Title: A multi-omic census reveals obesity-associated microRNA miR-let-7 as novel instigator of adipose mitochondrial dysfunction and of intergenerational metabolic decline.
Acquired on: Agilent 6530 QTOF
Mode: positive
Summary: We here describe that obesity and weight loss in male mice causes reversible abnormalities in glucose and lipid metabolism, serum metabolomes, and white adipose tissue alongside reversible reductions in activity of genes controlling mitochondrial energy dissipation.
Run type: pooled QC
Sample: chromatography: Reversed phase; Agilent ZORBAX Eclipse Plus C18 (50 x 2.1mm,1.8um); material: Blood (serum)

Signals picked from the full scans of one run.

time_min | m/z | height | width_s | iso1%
4.10 | 601.206 | 1.7e3 | 2 | 84
4.10 | 902.300 | 1.6e3 | 3 | -
4.10 | 853.799 | 9.9e2 | 3 | -
4.10 | 147.075 | 7.8e2 | 1 | -
4.10 | 357.242 | 7.2e2 | 2 | -
4.11 | 359.129 | 8.7e2 | 3 | -
4.11 | 115.083 | 7.0e2 | 8 | -
4.11 | 539.184 | 4.2e3 | 2 | -
4.11 | 512.246 | 3.3e3 | 3 | 28
4.12 | 952.487 | 3.3e3 | 2 | 59
4.12 | 158.097 | 2.0e3 | 3 | -
4.12 | 323.132 | 1.7e3 | 2 | -
4.12 | 133.089 | 1.6e3 | 3 | -
4.12 | 89.059 | 1.4e3 | 3 | -
4.12 | 161.065 | 1.4e3 | 2 | -
4.12 | 177.112 | 1.2e3 | 4 | -
4.12 | 230.098 | 8.2e2 | 3 | -
4.12 | 549.138 | 7.0e2 | 2 | -
4.12 | 244.081 | 2.4e3 | 2 | -
4.12 | 222.099 | 2.2e3 | 2 | -
4.12 | 129.059 | 1.2e3 | 3 | -
4.14 | 196.098 | 3.9e3 | 2 | -
4.14 | 114.088 | 2.2e3 | 1 | -
4.14 | 90.010 | 7.2e2 | 2 | -
4.14 | 303.106 | 2.5e3 | 1 | -
4.14 | 420.234 | 1.7e3 | 2 | 44
4.14 | 694.140 | 1.6e3 | 2 | -
4.14 | 943.991 | 1.4e3 | 13 | -
4.14 | 178.085 | 1.3e3 | 1 | -
4.15 | 190.051 | 3.2e3 | 1 | -
4.15 | 186.113 | 2.1e3 | 2 | -
4.15 | 224.093 | 1.9e3 | 2 | -
4.15 | 924.014 | 1.4e3 | 36 | -
4.15 | 514.286 | 1.4e3 | 2 | 44
4.15 | 172.096 | 1.4e3 | 1 | -
4.15 | 263.136 | 9.7e2 | 2 | -
4.15 | 84.960 | 9.1e2 | 10 | -
4.15 | 151.035 | 7.8e2 | 9 | -
4.15 | 509.205 | 2.8e3 | 2 | 20
4.15 | 103.039 | 1.4e3 | 3 | -
4.15 | 531.186 | 1.1e3 | 3 | -
4.16 | 659.246 | 1.5e3 | 1 | -
4.16 | 357.092 | 1.4e3 | 2 | -
4.16 | 167.015 | 1.0e3 | 6 | -
4.16 | 251.148 | 9.9e2 | 1 | -
4.16 | 279.143 | 9.5e2 | 1 | -
4.16 | 419.314 | 8.3e2 | 7 | -
4.16 | 147.075 | 7.8e2 | 3 | -
4.16 | 195.993 | 7.4e2 | 2 | -
4.16 | 267.143 | 3.3e3 | 2 | -
4.16 | 179.990 | 2.1e3 | 9 | -
4.17 | 178.121 | 1.2e3 | 9 | -
4.17 | 195.122 | 1.2e3 | 5 | -
4.17 | 390.186 | 1.2e3 | 3 | -
4.17 | 274.111 | 1.0e3 | 1 | -
4.17 | 217.107 | 9.3e2 | 9 | -
4.17 | 408.724 | 9.0e2 | 2 | -
4.17 | 466.575 | 8.6e2 | 2 | -
4.17 | 159.967 | 7.5e2 | 7 | -
4.17 | 139.964 | 7.3e2 | 5 | -
4.17 | 245.100 | 3.3e3 | 2 | -
4.17 | 559.095 | 2.8e3 | 2 | -
4.17 | 559.297 | 2.8e3 | 2 | -
4.17 | 559.494 | 2.8e3 | 3 | -
4.17 | 698.622 | 1.9e3 | 3 | -
4.17 | 559.693 | 1.7e3 | 3 | -
4.17 | 127.039 | 1.6e3 | 2 | -
4.17 | 466.080 | 1.6e3 | 2 | 132
4.17 | 465.190 | 1.5e3 | 2 | -
4.17 | 223.118 | 1.5e3 | 1 | -
4.17 | 931.484 | 1.1e3 | 2 | -
4.17 | 145.047 | 1.1e3 | 5 | -
4.17 | 460.240 | 1.1e3 | 1 | -
4.17 | 110.011 | 9.7e2 | 4 | -
4.17 | 263.077 | 7.9e2 | 5 | -
4.18 | 559.290 | 3.4e3 | 3 | -
4.18 | 466.244 | 2.9e3 | 2 | -
4.18 | 434.201 | 2.5e3 | 2 | 25
4.18 | 226.164 | 2.2e3 | 2 | -
4.18 | 698.864 | 1.9e3 | 2 | -
4.18 | 699.112 | 1.7e3 | 2 | -
4.18 | 429.246 | 1.6e3 | 1 | -
4.18 | 90.508 | 1.6e3 | 5 | -
4.18 | 698.609 | 1.1e3 | 2 | -
4.18 | 931.821 | 9.0e2 | 3 | -
4.18 | 559.894 | 7.1e2 | 4 | -
4.18 | 158.083 | 4.0e3 | 2 | 15
4.18 | 140.068 | 2.3e3 | 4 | -
4.18 | 412.217 | 2.1e3 | 2 | -
4.18 | 83.050 | 1.4e3 | 2 | -
4.18 | 227.174 | 1.2e3 | 5 | -
4.18 | 68.994 | 1.0e3 | 25 | -
4.18 | 207.985 | 7.1e2 | 6 | -
4.19 | 577.202 | 3.5e3 | 2 | 41
4.19 | 113.060 | 1.6e3 | 3 | -
4.19 | 172.957 | 1.1e3 | 7 | -
4.19 | 167.102 | 8.0e2 | 3 | -
4.20 | 120.078 | 1.0e3 | 2 | -
4.20 | 166.087 | 1.0e3 | 3 | -
4.20 | 289.120 | 9.3e2 | 2 | -
4.20 | 158.962 | 1.9e3 | 10 | -
4.21 | 270.192 | 2.7e3 | 2 | -
4.21 | 160.098 | 2.0e3 | 2 | -
4.21 | 310.978 | 1.8e3 | 2 | -
4.21 | 225.108 | 1.4e3 | 5 | -
4.21 | 320.181 | 1.1e3 | 2 | -
4.21 | 98.983 | 9.7e2 | 10 | -
4.21 | 404.242 | 8.9e2 | 3 | -
4.21 | 218.974 | 8.6e2 | 2 | -
4.21 | 409.204 | 7.3e2 | 4 | -
4.21 | 403.161 | 7.2e2 | 2 | -
4.21 | 274.112 | 3.3e3 | 1 | -
4.21 | 472.778 | 2.2e3 | 2 | 59
4.21 | 261.135 | 1.2e3 | 2 | -
4.21 | 249.158 | 1.0e3 | 2 | -
4.22 | 367.158 | 1.4e3 | 3 | -
4.22 | 141.090 | 1.2e3 | 2 | -
4.22 | 223.990 | 1.1e3 | 13 | -
4.22 | 144.066 | 1.0e3 | 3 | -
4.22 | 903.889 | 9.3e2 | 2 | -
4.22 | 316.223 | 8.4e2 | 2 | -
4.22 | 319.199 | 4.4e3 | 2 | -
4.22 | 201.124 | 1.6e3 | 2 | -
4.22 | 174.059 | 1.2e3 | 2 | -
4.22 | 944.548 | 8.3e2 | 2 | -
4.22 | 601.588 | 7.8e2 | 3 | -
4.22 | 540.772 | 7.4e2 | 3 | -
4.23 | 245.101 | 2.5e3 | 2 | -
4.23 | 133.092 | 1.1e3 | 4 | -
4.23 | 89.060 | 1.1e3 | 2 | -
4.23 | 224.129 | 1.0e3 | 3 | -
4.23 | 912.883 | 9.2e2 | 2 | 93
4.23 | 575.209 | 2.9e3 | 2 | -
4.23 | 340.187 | 2.0e3 | 2 | -
4.23 | 972.435 | 1.9e3 | 1 | -
4.23 | 240.142 | 1.4e3 | 2 | -
4.23 | 843.348 | 1.0e3 | 3 | -
4.23 | 950.459 | 8.7e2 | 2 | 51
4.23 | 116.071 | 7.7e2 | 8 | -
4.23 | 495.223 | 7.5e2 | 3 | -
4.24 | 565.557 | 4.2e3 | 3 | 79
4.24 | 839.843 | 3.2e3 | 4 | 66
4.24 | 847.829 | 3.1e3 | 3 | 91
4.24 | 424.420 | 3.0e3 | 3 | -
4.24 | 662.305 | 2.5e3 | 3 | 70
4.24 | 560.231 | 2.4e3 | 3 | 71
4.24 | 420.424 | 2.2e3 | 3 | 29
4.24 | 555.568 | 2.1e3 | 3 | 85
4.24 | 416.931 | 1.6e3 | 2 | -
4.24 | 810.901 | 9.2e2 | 2 | -
4.24 | 566.554 | 8.9e2 | 2 | -
4.24 | 421.174 | 8.0e2 | 2 | -
4.25 | 839.830 | 2.7e3 | 3 | 79
4.25 | 879.445 | 2.3e3 | 2 | 57
4.25 | 548.585 | 2.0e3 | 2 | -
4.25 | 196.094 | 1.6e3 | 3 | -
4.25 | 440.227 | 1.6e3 | 2 | -
4.25 | 719.342 | 9.2e2 | 3 | -
4.25 | 849.332 | 8.6e2 | 3 | -
4.25 | 554.911 | 8.1e2 | 2 | 100
4.25 | 841.223 | 8.0e2 | 2 | -
4.25 | 529.165 | 7.8e2 | 1 | -
4.25 | 156.102 | 3.3e3 | 2 | -
4.25 | 174.113 | 2.3e3 | 2 | -
4.25 | 192.104 | 1.9e3 | 2 | -
4.25 | 718.323 | 1.6e3 | 3 | -
4.25 | 837.232 | 8.1e2 | 2 | -
4.26 | 748.153 | 2.1e3 | 2 | 138
4.26 | 656.321 | 2.0e3 | 3 | -
4.26 | 598.725 | 1.6e3 | 2 | -
4.26 | 837.735 | 1.4e3 | 2 | -
4.26 | 997.191 | 1.1e3 | 2 | 163
4.26 | 565.219 | 8.1e2 | 2 | -
4.26 | 734.859 | 7.4e2 | 1 | -
4.26 | 599.611 | 7.0e2 | 3 | -
4.26 | 830.246 | 4.1e3 | 3 | 73
4.26 | 748.399 | 3.4e3 | 2 | 51
4.26 | 599.121 | 2.0e3 | 2 | -
4.26 | 598.921 | 2.0e3 | 3 | -
4.26 | 486.585 | 1.5e3 | 2 | -
4.26 | 599.321 | 1.0e3 | 2 | -
4.26 | 381.144 | 1.0e3 | 1 | -
4.26 | 849.220 | 1.0e3 | 3 | -
4.26 | 851.356 | 9.6e2 | 2 | -
4.26 | 487.246 | 8.8e2 | 2 | -
4.27 | 740.359 | 1.5e3 | 2 | 91
4.27 | 377.141 | 1.5e3 | 2 | -
4.27 | 735.772 | 1.4e3 | 3 | -
4.27 | 473.271 | 7.7e2 | 3 | -
4.27 | 456.244 | 7.2e2 | 2 | -
4.27 | 76.040 | 2.0e3 | 2 | -
4.27 | 550.331 | 8.5e2 | 2 | -
4.27 | 401.240 | 8.2e2 | 2 | -
4.27 | 161.097 | 7.5e2 | 2 | -
4.28 | 347.132 | 3.8e3 | 2 | -
4.28 | 284.148 | 2.0e3 | 2 | -
4.28 | 132.100 | 1.7e3 | 5 | -
4.28 | 432.089 | 1.6e3 | 2 | -
4.28 | 597.784 | 1.6e3 | 2 | 81
4.28 | 620.751 | 1.1e3 | 2 | -
4.28 | 154.971 | 7.3e2 | 5 | -
4.28 | 114.065 | 2.2e3 | 5 | -
4.28 | 685.851 | 1.7e3 | 2 | 80
4.28 | 295.140 | 1.4e3 | 2 | -
4.28 | 621.243 | 1.4e3 | 2 | -
4.28 | 781.333 | 1.3e3 | 1 | -
4.28 | 410.108 | 9.8e2 | 2 | -
4.28 | 372.185 | 9.0e2 | 2 | -
4.28 | 531.868 | 7.2e2 | 2 | -
4.29 | 118.087 | 4.2e3 | 40 | -
4.29 | 838.445 | 4.0e3 | 2 | 51
4.29 | 619.232 | 2.1e3 | 2 | -
4.30 | 144.078 | 3.4e3 | 2 | -
4.30 | 614.274 | 7.9e2 | 2 | -
4.30 | 792.760 | 4.1e3 | 2 | 137
4.30 | 594.819 | 3.9e3 | 2 | 112
4.30 | 122.964 | 1.4e3 | 29 | -
4.30 | 154.966 | 9.4e2 | 3 | -
4.31 | 652.797 | 2.6e3 | 2 | 73
4.31 | 373.236 | 1.5e3 | 2 | -
4.31 | 167.014 | 1.1e3 | 8 | -
4.31 | 261.131 | 9.2e2 | 4 | -
4.31 | 800.089 | 8.2e2 | 2 | 148
4.31 | 325.145 | 3.6e3 | 2 | 32
4.31 | 372.226 | 3.1e3 | 1 | -
4.31 | 257.101 | 9.6e2 | 2 | -
4.31 | 651.281 | 9.4e2 | 3 | -
4.32 | 245.137 | 1.1e3 | 3 | -
4.32 | 178.124 | 1.1e3 | 4 | -
4.32 | 671.262 | 1.0e3 | 2 | -
4.32 | 548.290 | 8.3e2 | 2 | -
4.32 | 125.987 | 3.2e3 | 27 | -
4.32 | 336.136 | 8.9e2 | 2 | -
4.33 | 219.042 | 2.6e3 | 2 | -
4.33 | 179.127 | 1.4e3 | 2 | -
4.33 | 201.111 | 1.2e3 | 2 | -
4.33 | 116.976 | 1.2e3 | 23 | -
4.33 | 159.969 | 8.6e2 | 4 | -
4.33 | 263.138 | 8.4e2 | 3 | -
4.33 | 182.985 | 3.6e3 | 28 | -
4.33 | 669.018 | 2.5e3 | 2 | -
4.33 | 106.086 | 2.3e3 | 20 | -
4.33 | 802.633 | 2.1e3 | 3 | -
4.33 | 802.835 | 1.7e3 | 3 | -
4.33 | 1003.029 | 1.6e3 | 2 | -
4.33 | 803.029 | 1.4e3 | 2 | -
4.33 | 136.055 | 1.2e3 | 7 | -
4.33 | 669.345 | 1.0e3 | 3 | -
4.33 | 1003.535 | 8.4e2 | 3 | -
4.33 | 88.509 | 8.1e2 | 7 | -
4.33 | 668.694 | 7.1e2 | 2 | -
4.33 | 803.232 | 7.0e2 | 3 | -
4.34 | 453.233 | 4.1e3 | 2 | -
4.34 | 802.821 | 1.7e3 | 3 | -
4.34 | 243.122 | 1.6e3 | 3 | -
4.34 | 669.359 | 1.1e3 | 2 | -
4.34 | 329.151 | 9.3e2 | 2 | -
4.34 | 517.292 | 9.1e2 | 2 | -
4.34 | 1002.776 | 8.5e2 | 3 | 89
4.34 | 284.172 | 2.6e3 | 2 | -
4.34 | 802.623 | 1.9e3 | 3 | -
4.34 | 114.088 | 1.7e3 | 1 | -
4.34 | 668.857 | 1.5e3 | 2 | 101
4.34 | 802.429 | 1.5e3 | 2 | -
4.34 | 375.155 | 1.1e3 | 2 | -
4.34 | 663.261 | 8.6e2 | 2 | -
4.34 | 1002.784 | 7.9e2 | 3 | 95
4.34 | 239.147 | 7.7e2 | 5 | -
4.35 | 223.988 | 9.9e2 | 5 | -
4.35 | 190.108 | 8.5e2 | 2 | -
4.35 | 116.072 | 7.1e2 | 8 | -
4.36 | 245.186 | 3.4e3 | 2 | -
4.36 | 765.377 | 3.2e3 | 2 | 42
4.36 | 445.148 | 9.2e2 | 2 | -
4.36 | 223.991 | 9.0e2 | 9 | -
4.36 | 344.680 | 3.7e3 | 2 | -
4.36 | 276.065 | 3.5e3 | 3 | -
4.36 | 259.117 | 1.6e3 | 1 | -
4.36 | 210.171 | 1.5e3 | 2 | -
4.36 | 110.011 | 8.6e2 | 6 | -
4.37 | 216.129 | 1.7e3 | 5 | -
4.37 | 179.991 | 1.5e3 | 11 | -
4.37 | 125.060 | 1.5e3 | 2 | -
4.37 | 304.185 | 1.4e3 | 1 | -
4.37 | 192.099 | 1.2e3 | 2 | -
4.37 | 81.938 | 1.2e3 | 27 | -
4.37 | 117.092 | 9.4e2 | 2 | -
4.37 | 147.075 | 8.7e2 | 11 | -
4.37 | 348.156 | 8.6e2 | 2 | -
4.37 | 377.178 | 4.3e3 | 2 | 21
4.37 | 401.274 | 1.9e3 | 2 | -
4.37 | 97.969 | 1.4e3 | 31 | -
4.37 | 312.142 | 9.1e2 | 2 | -
4.38 | 860.434 | 4.2e3 | 2 | 39
4.38 | 430.722 | 1.9e3 | 1 | 43
4.38 | 567.114 | 1.8e3 | 2 | -
4.38 | 207.067 | 1.7e3 | 2 | -
4.38 | 225.079 | 1.5e3 | 2 | -
4.38 | 423.753 | 1.0e3 | 2 | -
4.38 | 743.894 | 7.9e2 | 1 | -
4.38 | 284.170 | 3.1e3 | 2 | -
4.38 | 453.212 | 3.0e3 | 2 | 22
4.38 | 391.158 | 2.6e3 | 2 | -
4.38 | 76.040 | 2.6e3 | 2 | -
4.38 | 581.534 | 1.5e3 | 3 | -
4.38 | 183.099 | 9.0e2 | 8 | -
4.39 | 226.141 | 2.2e3 | 3 | -
4.39 | 386.202 | 1.9e3 | 3 | -
4.39 | 421.166 | 1.6e3 | 3 | -
4.39 | 278.142 | 1.6e3 | 2 | -
4.39 | 308.962 | 1.4e3 | 3 | -
4.39 | 257.102 | 1.4e3 | 2 | -
4.39 | 428.193 | 1.2e3 | 2 | -
4.39 | 356.191 | 4.1e3 | 2 | -
4.39 | 134.060 | 2.2e3 | 2 | -
4.39 | 385.762 | 2.1e3 | 2 | -
4.39 | 349.991 | 1.1e3 | 3 | -
4.39 | 770.510 | 9.2e2 | 1 | -
4.41 | 114.127 | 3.4e3 | 2 | -
4.41 | 105.035 | 2.5e3 | 3 | -
4.41 | 77.039 | 1.4e3 | 2 | -
4.41 | 362.242 | 9.4e2 | 2 | -
4.41 | 156.045 | 9.1e2 | 4 | -
4.41 | 217.108 | 7.9e2 | 2 | -
4.41 | 358.182 | 3.9e3 | 2 | -
4.41 | 732.376 | 2.7e3 | 2 | 37
4.41 | 737.335 | 2.0e3 | 3 | 34
4.41 | 715.353 | 1.3e3 | 2 | 39
4.41 | 238.108 | 9.8e2 | 3 | -
4.42 | 958.364 | 1.1e3 | 2 | -
4.42 | 242.058 | 9.7e2 | 4 | -
4.42 | 256.187 | 8.3e2 | 2 | -
4.42 | 473.198 | 4.2e3 | 2 | 22
4.42 | 535.605 | 4.1e3 | 1 | 82
4.42 | 343.139 | 2.2e3 | 2 | -
4.42 | 479.691 | 2.0e3 | 2 | -
4.42 | 813.897 | 1.9e3 | 3 | 95
4.42 | 175.032 | 1.5e3 | 3 | -
4.42 | 267.045 | 1.4e3 | 3 | -
4.42 | 345.155 | 8.3e2 | 2 | -
4.42 | 626.301 | 8.2e2 | 5 | -
4.42 | 784.258 | 7.1e2 | 5 | -
4.43 | 267.181 | 3.3e3 | 3 | -
4.43 | 429.232 | 3.1e3 | 2 | -
4.43 | 467.192 | 3.0e3 | 2 | -
4.43 | 253.121 | 1.8e3 | 1 | -
4.43 | 175.036 | 1.4e3 | 2 | -
4.43 | 512.581 | 1.1e3 | 4 | 106
4.43 | 90.008 | 8.5e2 | 3 | -
4.43 | 226.017 | 8.2e2 | 3 | -
4.43 | 572.718 | 8.0e2 | 2 | -
4.43 | 223.987 | 7.3e2 | 4 | -
4.43 | 284.206 | 1.4e3 | 2 | -
4.43 | 213.110 | 1.2e3 | 5 | -
4.43 | 660.345 | 8.2e2 | 3 | -
4.44 | 167.033 | 3.3e3 | 1 | -
4.44 | 319.174 | 3.2e3 | 2 | 21
4.44 | 297.190 | 1.7e3 | 2 | -
4.44 | 263.169 | 9.8e2 | 3 | -
4.44 | 195.129 | 8.3e2 | 3 | -
4.44 | 670.386 | 1.1e3 | 2 | -
4.44 | 42.034 | 9.8e2 | 3 | -
4.44 | 309.130 | 9.5e2 | 8 | -
4.44 | 723.365 | 7.8e2 | 2 | 110
4.45 | 459.279 | 2.4e3 | 2 | -
4.45 | 380.192 | 1.9e3 | 3 | 41
4.45 | 421.205 | 1.9e3 | 1 | -
4.45 | 195.993 | 1.1e3 | 11 | -
4.45 | 100.158 | 7.9e2 | 3 | -
4.46 | 776.405 | 1.2e3 | 2 | 31
4.46 | 419.313 | 1.1e3 | 15 | -
4.46 | 781.355 | 8.8e2 | 2 | -
4.46 | 231.102 | 1.7e3 | 3 | -
4.46 | 435.190 | 1.2e3 | 3 | -
4.46 | 268.116 | 1.0e3 | 1 | -
4.47 | 210.170 | 4.2e3 | 4 | 11
4.47 | 497.135 | 3.4e3 | 2 | 30
4.47 | 430.226 | 2.3e3 | 2 | 28
4.47 | 275.106 | 2.3e3 | 2 | -
4.47 | 59.052 | 1.6e3 | 4 | -
4.47 | 519.113 | 1.1e3 | 2 | -
4.47 | 302.197 | 1.0e3 | 3 | -
4.47 | 117.091 | 3.2e3 | 4 | -
4.47 | 231.098 | 2.0e3 | 2 | -
4.47 | 154.968 | 1.1e3 | 4 | -
4.47 | 102.128 | 1.1e3 | 10 | -
4.47 | 172.957 | 1.0e3 | 16 | -
4.47 | 460.242 | 8.1e2 | 2 | -
4.48 | 298.128 | 2.6e3 | 2 | -
4.48 | 145.047 | 1.3e3 | 16 | -
4.48 | 405.174 | 3.8e3 | 2 | -
4.48 | 204.124 | 1.0e3 | 4 | -
4.48 | 188.076 | 8.1e2 | 2 | -
4.48 | 239.137 | 7.5e2 | 3 | -
4.49 | 757.387 | 2.7e3 | 4 | -
4.49 | 757.675 | 1.9e3 | 3 | -
4.49 | 757.525 | 1.8e3 | 4 | -
4.49 | 115.076 | 1.5e3 | 4 | -
4.49 | 110.012 | 8.8e2 | 12 | -
4.49 | 883.285 | 3.8e3 | 3 | 88
